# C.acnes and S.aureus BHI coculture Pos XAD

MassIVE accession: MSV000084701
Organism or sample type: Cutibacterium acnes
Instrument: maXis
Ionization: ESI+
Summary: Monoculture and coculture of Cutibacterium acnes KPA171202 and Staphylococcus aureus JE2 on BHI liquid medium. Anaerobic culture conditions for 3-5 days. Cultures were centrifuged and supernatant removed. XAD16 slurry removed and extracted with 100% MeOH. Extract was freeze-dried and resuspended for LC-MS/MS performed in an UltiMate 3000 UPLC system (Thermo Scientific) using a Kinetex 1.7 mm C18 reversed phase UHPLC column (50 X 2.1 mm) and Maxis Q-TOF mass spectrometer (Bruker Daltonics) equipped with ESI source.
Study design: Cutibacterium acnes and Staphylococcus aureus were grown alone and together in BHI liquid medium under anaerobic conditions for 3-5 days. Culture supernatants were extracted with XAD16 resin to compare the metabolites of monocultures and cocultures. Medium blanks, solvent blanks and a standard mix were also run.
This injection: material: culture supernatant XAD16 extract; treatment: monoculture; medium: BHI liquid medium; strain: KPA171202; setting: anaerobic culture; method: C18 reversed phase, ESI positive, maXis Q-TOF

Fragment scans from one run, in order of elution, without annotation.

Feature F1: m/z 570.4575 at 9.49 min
Medium (5 to 25%) at m/z 327.202 / 312.319 / 311.293 / 265.162 / 221.141 / 181.047 / 134.089.
Strong (25 to 60%) at m/z 177.115.
Very strong (over 60%) at m/z 371.223 / 133.085.

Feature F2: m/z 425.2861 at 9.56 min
Weak (up to 5%) at m/z 423.233 / 362.178 / 222.062 / 198.091 / 189.022 / 179.047 / 161.134 / 155.016.
Medium (5 to 25%) at m/z 171.015.
Very strong (over 60%) at m/z 425.285.

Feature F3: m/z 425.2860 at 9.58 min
Weak (up to 5%) at m/z 423.282 / 423.234 / 382.292 / 379.148 / 324.326 / 193.101 / 171.009 / 162.054 / 103.022.
Very strong (over 60%) at m/z 425.286.

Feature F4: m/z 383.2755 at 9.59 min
Medium (5 to 25%) at m/z 381.281 / 337.229 / 325.145 / 292.179 / 291.173 / 263.096 / 234.113 / 180.103.
Strong (25 to 60%) at m/z 336.229.
Very strong (over 60%) at m/z 383.275.

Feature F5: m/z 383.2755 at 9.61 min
Medium (5 to 25%) at m/z 291.177 / 263.105 / 227.102 / 205.095 / 178.093 / 112.079.
Strong (25 to 60%) at m/z 381.288 / 336.227 / 234.114.
Very strong (over 60%) at m/z 383.274.

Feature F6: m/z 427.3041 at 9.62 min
Medium (5 to 25%) at m/z 425.220 / 324.325 / 315.121 / 301.144 / 260.128 / 189.021 / 171.020 / 142.057.
Strong (25 to 60%) at m/z 425.292.
Very strong (over 60%) at m/z 427.303.

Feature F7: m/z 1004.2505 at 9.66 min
Medium (5 to 25%) at m/z 431.089 / 373.093.
Strong (25 to 60%) at m/z 371.102 / 361.026 / 359.027 / 357.067 / 356.069 / 299.064.
Very strong (over 60%) at m/z 1004.249 / 355.068.

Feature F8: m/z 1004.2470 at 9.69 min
Medium (5 to 25%) at m/z 300.063.
Strong (25 to 60%) at m/z 373.093 / 371.101 / 361.026 / 359.026 / 357.068 / 356.071 / 299.063.
Very strong (over 60%) at m/z 1004.243 / 355.068.

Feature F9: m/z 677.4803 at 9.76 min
Weak (up to 5%) at m/z 675.503 / 460.283 / 367.341 / 346.153 / 336.229 / 229.151 / 191.093 / 184.073 / 114.065.
Very strong (over 60%) at m/z 677.479.

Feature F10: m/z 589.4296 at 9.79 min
Weak (up to 5%) at m/z 546.265 / 545.272 / 393.202 / 384.196 / 335.130 / 263.135 / 223.135 / 198.180.
Medium (5 to 25%) at m/z 587.546.
Very strong (over 60%) at m/z 589.426.

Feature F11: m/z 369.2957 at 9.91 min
Weak (up to 5%) at m/z 349.117 / 307.187 / 303.016 / 234.120 / 180.068 / 168.101 / 165.053 / 163.038 / 148.116.
Very strong (over 60%) at m/z 369.298.

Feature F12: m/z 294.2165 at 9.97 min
Medium (5 to 25%) at m/z 250.164 / 237.125 / 222.218 / 162.086 / 137.074 / 134.100.
Strong (25 to 60%) at m/z 294.217 / 221.167 / 125.072.
Very strong (over 60%) at m/z 249.160.

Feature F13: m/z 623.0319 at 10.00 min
Medium (5 to 25%) at m/z 475.991 / 455.987 / 415.971 / 413.976 / 393.970 / 331.951.
Strong (25 to 60%) at m/z 558.019 / 477.988.
Very strong (over 60%) at m/z 623.031 / 540.006.

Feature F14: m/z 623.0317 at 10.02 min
Medium (5 to 25%) at m/z 541.007 / 475.996 / 455.987 / 415.971 / 413.976 / 393.970.
Strong (25 to 60%) at m/z 558.015 / 477.989.
Very strong (over 60%) at m/z 623.032 / 540.007.

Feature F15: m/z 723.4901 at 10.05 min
Medium (5 to 25%) at m/z 664.459 / 663.451 / 608.389 / 607.392 / 552.333 / 496.276.
Strong (25 to 60%) at m/z 686.436 / 551.326 / 495.262.
Very strong (over 60%) at m/z 685.437.

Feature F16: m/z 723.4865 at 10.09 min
Weak (up to 5%) at m/z 664.456.
Medium (5 to 25%) at m/z 686.441 / 663.451 / 608.394 / 607.387 / 552.335 / 496.269.
Strong (25 to 60%) at m/z 551.328 / 495.262.
Very strong (over 60%) at m/z 685.434.

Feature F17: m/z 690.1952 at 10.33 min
Strong (25 to 60%) at m/z 431.084 / 362.025 / 360.029 / 359.027 / 357.067 / 241.094 / 239.096 / 225.044 / 167.057.
Very strong (over 60%) at m/z 361.025.

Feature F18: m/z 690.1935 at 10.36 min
Strong (25 to 60%) at m/z 431.086 / 362.026 / 359.027 / 357.068 / 241.093 / 239.095 / 225.045 / 167.056.
Very strong (over 60%) at m/z 361.026 / 360.027.

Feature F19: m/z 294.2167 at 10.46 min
Medium (5 to 25%) at m/z 247.145 / 193.134 / 164.107 / 151.089 / 137.072 / 134.095.
Strong (25 to 60%) at m/z 294.217 / 221.166 / 125.073.
Very strong (over 60%) at m/z 249.160.

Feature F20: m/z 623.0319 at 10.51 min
Medium (5 to 25%) at m/z 541.008 / 475.994 / 455.987 / 415.968 / 413.977 / 393.971.
Strong (25 to 60%) at m/z 558.016 / 477.989.
Very strong (over 60%) at m/z 623.031 / 540.005.

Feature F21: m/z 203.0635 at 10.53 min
Medium (5 to 25%) at m/z 188.116 / 188.076 / 188.036 / 164.043 / 163.086 / 158.121 / 156.103 / 134.066 / 131.057.
Very strong (over 60%) at m/z 203.065.

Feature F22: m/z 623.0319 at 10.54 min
Medium (5 to 25%) at m/z 541.009 / 475.994 / 455.986 / 415.973 / 413.977 / 393.970.
Strong (25 to 60%) at m/z 558.019 / 477.990.
Very strong (over 60%) at m/z 623.031 / 540.006.

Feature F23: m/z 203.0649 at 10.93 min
Weak (up to 5%) at m/z 175.104 / 168.064 / 148.066.
Medium (5 to 25%) at m/z 188.037 / 159.087 / 158.123 / 151.985 / 138.055 / 118.066.
Very strong (over 60%) at m/z 203.063.

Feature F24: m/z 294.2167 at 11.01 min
Medium (5 to 25%) at m/z 247.144 / 237.115 / 221.166 / 216.006 / 194.138 / 193.136 / 149.069 / 125.071.
Strong (25 to 60%) at m/z 294.214.
Very strong (over 60%) at m/z 249.160.

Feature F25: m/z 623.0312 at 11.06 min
Medium (5 to 25%) at m/z 455.985 / 393.972 / 333.946 / 331.953.
Strong (25 to 60%) at m/z 558.015 / 477.989 / 475.991 / 415.971.
Very strong (over 60%) at m/z 623.031 / 540.006.

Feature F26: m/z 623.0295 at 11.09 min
Medium (5 to 25%) at m/z 475.990 / 455.982 / 415.970 / 413.980 / 331.955.
Strong (25 to 60%) at m/z 558.018 / 477.989 / 393.968.
Very strong (over 60%) at m/z 623.031 / 540.007.

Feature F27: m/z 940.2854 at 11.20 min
Medium (5 to 25%) at m/z 373.081 / 371.100 / 238.080 / 223.067.
Strong (25 to 60%) at m/z 429.088 / 359.028 / 356.068 / 299.060 / 237.080.
Very strong (over 60%) at m/z 355.068.

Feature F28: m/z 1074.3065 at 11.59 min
Strong (25 to 60%) at m/z 445.117 / 429.086 / 372.101 / 357.061 / 356.070 / 299.058 / 223.060.
Very strong (over 60%) at m/z 371.099 / 359.029 / 355.067.

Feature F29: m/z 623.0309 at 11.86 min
Medium (5 to 25%) at m/z 542.010 / 541.010 / 479.014 / 478.976.
Strong (25 to 60%) at m/z 558.018 / 477.997 / 455.996.
Very strong (over 60%) at m/z 623.038 / 540.005 / 393.969.

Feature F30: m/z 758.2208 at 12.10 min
Medium (5 to 25%) at m/z 429.087 / 360.028.
Strong (25 to 60%) at m/z 415.037 / 355.068 / 300.060 / 239.095 / 225.043.
Very strong (over 60%) at m/z 359.027 / 299.061 / 167.056.

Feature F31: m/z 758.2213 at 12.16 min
Medium (5 to 25%) at m/z 503.104 / 429.087 / 355.068.
Strong (25 to 60%) at m/z 415.035 / 359.026 / 300.062 / 239.094 / 225.042 / 167.056.
Very strong (over 60%) at m/z 299.060.

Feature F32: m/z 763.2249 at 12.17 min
Strong (25 to 60%) at m/z 417.032 / 361.024 / 360.023 / 359.028 / 300.062 / 239.095 / 225.045.
Very strong (over 60%) at m/z 301.058 / 299.060 / 167.055.

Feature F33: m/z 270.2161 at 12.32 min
Medium (5 to 25%) at m/z 270.214 / 224.125 / 207.151 / 167.121 / 167.077 / 140.109.
Strong (25 to 60%) at m/z 226.149 / 169.087 / 168.102.
Very strong (over 60%) at m/z 225.160.

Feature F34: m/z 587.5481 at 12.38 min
Weak (up to 5%) at m/z 585.235 / 584.276 / 259.093 / 176.069.
Very strong (over 60%) at m/z 587.548.

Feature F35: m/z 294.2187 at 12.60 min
Medium (5 to 25%) at m/z 250.158 / 248.147 / 237.122 / 191.126.
Strong (25 to 60%) at m/z 294.214 / 247.144 / 221.165 / 137.072 / 125.073.
Very strong (over 60%) at m/z 249.158.

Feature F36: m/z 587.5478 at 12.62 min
Weak (up to 5%) at m/z 544.960 / 317.178.
Very strong (over 60%) at m/z 587.548.

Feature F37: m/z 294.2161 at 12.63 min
Medium (5 to 25%) at m/z 250.164 / 247.145 / 237.123 / 193.132 / 180.105 / 162.092 / 137.074.
Strong (25 to 60%) at m/z 294.214 / 221.168.
Very strong (over 60%) at m/z 249.159.

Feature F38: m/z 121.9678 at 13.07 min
Very strong (over 60%) at m/z 107.062.

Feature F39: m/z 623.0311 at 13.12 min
Medium (5 to 25%) at m/z 541.006 / 475.994 / 455.986 / 415.971 / 413.979 / 393.970.
Strong (25 to 60%) at m/z 558.018 / 477.990.
Very strong (over 60%) at m/z 623.033 / 540.007.

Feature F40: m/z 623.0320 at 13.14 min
Medium (5 to 25%) at m/z 475.993 / 455.986 / 415.972 / 413.974 / 331.952.
Strong (25 to 60%) at m/z 558.016 / 477.990 / 393.971.
Very strong (over 60%) at m/z 623.033 / 540.007.

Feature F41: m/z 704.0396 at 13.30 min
Weak (up to 5%) at m/z 661.914 / 462.283 / 420.856 / 269.121 / 188.999.
Medium (5 to 25%) at m/z 645.019 / 622.029 / 602.028 / 132.987.
Very strong (over 60%) at m/z 644.015.

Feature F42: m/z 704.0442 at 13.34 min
Weak (up to 5%) at m/z 603.019 / 570.246 / 561.532 / 478.968 / 414.960 / 270.941.
Medium (5 to 25%) at m/z 645.015 / 622.028 / 374.142.
Very strong (over 60%) at m/z 644.011.

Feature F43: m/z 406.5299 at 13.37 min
Strong (25 to 60%) at m/z 319.211 / 305.093 / 295.026 / 292.919 / 191.997 / 167.025 / 165.090 / 162.977.
Very strong (over 60%) at m/z 188.005 / 164.984.

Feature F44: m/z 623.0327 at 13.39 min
Medium (5 to 25%) at m/z 541.009 / 475.994 / 455.988 / 415.972 / 413.974 / 393.970.
Strong (25 to 60%) at m/z 558.016 / 477.989.
Very strong (over 60%) at m/z 623.031 / 540.005.

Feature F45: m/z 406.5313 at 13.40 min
Medium (5 to 25%) at m/z 310.944 / 252.135 / 224.131 / 190.001 / 168.956 / 166.989 / 150.980 / 149.010 / 132.962.
Very strong (over 60%) at m/z 164.986.

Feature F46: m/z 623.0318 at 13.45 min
Medium (5 to 25%) at m/z 541.010 / 475.994 / 455.986 / 415.972 / 413.976 / 393.970.
Strong (25 to 60%) at m/z 558.016 / 477.990.
Very strong (over 60%) at m/z 623.032 / 540.005.

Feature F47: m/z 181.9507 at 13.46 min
Medium (5 to 25%) at m/z 174.987 / 171.967 / 159.965 / 136.955 / 118.944 / 109.073 / 100.936.
Strong (25 to 60%) at m/z 113.965 / 97.972.
Very strong (over 60%) at m/z 131.976.

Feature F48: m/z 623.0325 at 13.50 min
Medium (5 to 25%) at m/z 541.007 / 475.993 / 455.987 / 415.972 / 413.976 / 393.970.
Strong (25 to 60%) at m/z 558.016 / 477.990.
Very strong (over 60%) at m/z 623.033 / 540.007.

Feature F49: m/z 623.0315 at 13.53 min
Medium (5 to 25%) at m/z 541.008 / 475.994 / 455.988 / 415.973 / 413.977 / 393.970.
Strong (25 to 60%) at m/z 558.016 / 477.990.
Very strong (over 60%) at m/z 623.032 / 540.006.
